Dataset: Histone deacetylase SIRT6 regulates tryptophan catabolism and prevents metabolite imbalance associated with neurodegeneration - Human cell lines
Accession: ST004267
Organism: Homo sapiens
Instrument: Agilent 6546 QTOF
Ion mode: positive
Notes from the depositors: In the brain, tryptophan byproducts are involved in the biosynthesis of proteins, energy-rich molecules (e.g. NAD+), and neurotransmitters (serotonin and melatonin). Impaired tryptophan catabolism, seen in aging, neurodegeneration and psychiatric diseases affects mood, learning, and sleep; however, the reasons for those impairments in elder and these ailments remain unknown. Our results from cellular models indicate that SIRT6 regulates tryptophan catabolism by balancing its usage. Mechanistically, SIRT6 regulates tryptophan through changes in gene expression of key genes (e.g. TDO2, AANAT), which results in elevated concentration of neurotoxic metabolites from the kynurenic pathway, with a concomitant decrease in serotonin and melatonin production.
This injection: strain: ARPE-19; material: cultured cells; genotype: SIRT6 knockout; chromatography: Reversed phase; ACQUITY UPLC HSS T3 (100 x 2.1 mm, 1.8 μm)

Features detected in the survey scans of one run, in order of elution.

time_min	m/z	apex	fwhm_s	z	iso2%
8.78	277.118	6.7e4	5	-	-
8.78	397.105	2.3e4	10	-	-
8.80	273.167	2.4e4	9	-	-
8.82	299.109	7.4e4	8	-	-
8.82	206.081	4.8e4	5	-	-
8.82	813.926	3.2e4	8	-	-
8.82	911.778	1.8e4	20	-	-
8.84	795.820	3.6e4	11	-	-
8.84	778.517	3.4e4	5	-	-
8.84	813.939	2.8e4	15	-	-
8.84	795.863	2.7e4	11	-	-
8.84	852.687	2.6e4	6	-	-
8.84	761.983	2.6e4	14	-	-
8.84	895.244	2.4e4	8	-	-
8.84	967.697	2.3e4	14	-	-
8.84	778.582	2.2e4	9	-	-
8.84	813.966	2.2e4	8	-	-
8.84	873.990	2.1e4	18	-	-
8.84	895.591	1.9e4	10	-	-
8.84	918.209	1.9e4	5	-	-
8.84	942.348	1.8e4	9	-	-
8.84	873.532	1.7e4	28	2	-
8.84	895.663	1.7e4	10	-	-
8.84	814.029	1.6e4	5	-	-
8.84	746.189	1.6e4	14	-	-
8.86	174.185	1.2e5	4	-	-
8.86	873.329	4.1e4	14	-	-
8.86	895.051	4.0e4	14	-	-
8.86	918.027	3.3e4	9	-	-
8.86	994.424	3.3e4	9	-	-
8.86	795.881	2.5e4	13	-	-
8.86	918.174	2.2e4	14	-	-
8.86	833.253	2.1e4	10	2	-
8.86	941.977	2.0e4	8	-	-
8.86	852.712	1.9e4	5	-	-
8.86	746.160	1.8e4	14	-	-
8.86	967.791	1.8e4	6	-	-
8.86	833.207	1.8e4	13	-	-
8.86	874.249	1.7e4	11	-	-
8.86	994.265	1.6e4	10	-	-
